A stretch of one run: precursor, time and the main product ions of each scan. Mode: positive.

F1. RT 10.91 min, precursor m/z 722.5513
S 50-100%: [722.5521]
M 10-50%: [184.0697]
W 0-10%: [104.1057 124.9970 146.9804 184.1840 185.0748 292.2365 335.2536 359.2552 363.2891 482.3672 540.4714 561.4764 563.5151 585.5363 679.4827 720.5855]

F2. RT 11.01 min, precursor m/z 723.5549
S 50-100%: [184.0699]
M 10-50%: [720.5783]
W 0-10%: [81.0662 97.0956 104.0996 120.9592 137.1236 164.0204 205.1383 225.2204 442.2565 540.4712 559.5066 605.5504 664.4755 666.4779 679.4698 721.5923]

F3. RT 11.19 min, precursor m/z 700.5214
S 50-100%: [184.0709]
M 10-50%: [124.9953 339.2890]
W 0-10%: [146.9731 264.2743 266.2863 269.0959 282.2679 291.1144 307.2738 337.2847 348.3357 394.1359 408.3664 507.2597 563.5488 643.5186 698.5477]

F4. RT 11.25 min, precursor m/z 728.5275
S 50-100%: [184.0704]
M 10-50%: [146.9777 337.2688 363.2820 545.4482]
W 0-10%: [86.0938 147.9808 264.2633 338.2694 339.2820 419.2550 441.2321 523.5347 544.5134 585.5270 668.4941 669.4951 682.4840]

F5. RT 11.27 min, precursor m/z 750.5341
S 50-100%: [184.0704]
M 10-50%: [203.1714 361.2690 363.2933 385.2725 387.2876 606.5867 694.5137 695.4570]
W 0-10%: [110.0674 125.1259 146.9767 239.2399 279.2683 391.2207 571.4710 611.5405 748.5408]

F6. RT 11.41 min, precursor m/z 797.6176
S 50-100%: [184.0678]
M 10-50%: [185.0728 737.5342]
W 0-10%: [157.1152 194.9986 265.2571 458.2366 473.2680 520.2024 555.2583 578.5192 725.6188 728.5706 735.5284 780.6018 795.5153 795.6092 797.6268]

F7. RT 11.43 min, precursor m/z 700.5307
S 50-100%: [184.0701]
M 10-50%: [149.1254 337.2665 339.2833]
W 0-10%: [111.1112 146.9769 184.1032 283.1679 323.2831 336.2983 364.2711 369.1605 418.2587 545.5274 561.5095 630.3313 679.4801 700.5236]

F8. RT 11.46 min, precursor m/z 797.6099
S 50-100%: [184.0698]
M 10-50%: [146.9735 162.9494 727.5864 794.5807]
W 0-10%: [185.0686 339.2971 344.2514 457.2310 545.4619 654.5532 668.4849 726.5685 737.5428 749.4905 753.5013 759.5470 782.5651]

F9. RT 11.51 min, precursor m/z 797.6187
S 50-100%: [184.0687]
M 10-50%: [185.0689 194.9998]
W 0-10%: [115.0690 121.0989 146.9771 192.0690 196.0726 265.2801 642.4294 735.5256 739.4581 753.5219 754.5652 780.5246 794.4985 794.5769 797.6168]

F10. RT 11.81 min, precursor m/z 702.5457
S 50-100%: [184.0714]
M 10-50%: [337.2755 339.2945 699.5446]
W 0-10%: [121.1011 163.0937 219.2052 267.2809 269.1265 309.1661 313.2757 333.2011 337.1553 344.1488 384.3270 420.2993 430.0741 462.2918]

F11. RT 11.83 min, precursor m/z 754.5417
S 50-100%: [184.0708]
M 10-50%: [361.2711 709.3707 710.3833 711.3734 712.3853]
W 0-10%: [124.9967 133.1003 187.1411 214.1776 307.2922 551.5033 552.4293 571.4651 573.4851 611.5434 697.4831 713.3878]

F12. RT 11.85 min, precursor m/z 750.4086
S 50-100%: [709.3844]
M 10-50%: [184.0746 710.3853 711.3817 712.3854]
W 0-10%: [123.1140 145.0978 175.1143 307.3052 337.2738 361.2820 385.2648 705.5228 707.4935 710.4609 710.5037 713.3810 748.5139]

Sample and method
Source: Homo sapiens
Instrument: maXis
Run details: method: Bruker maXis Impact II, C18 reversed-phase LC-MS/MS; clinical group: cystic fibrosis; material: sputum; extract: ethyl acetate and methanol
Dataset: Longitudinal CF Sputum Samples
Tags: Cystic Fibrosis
Accession: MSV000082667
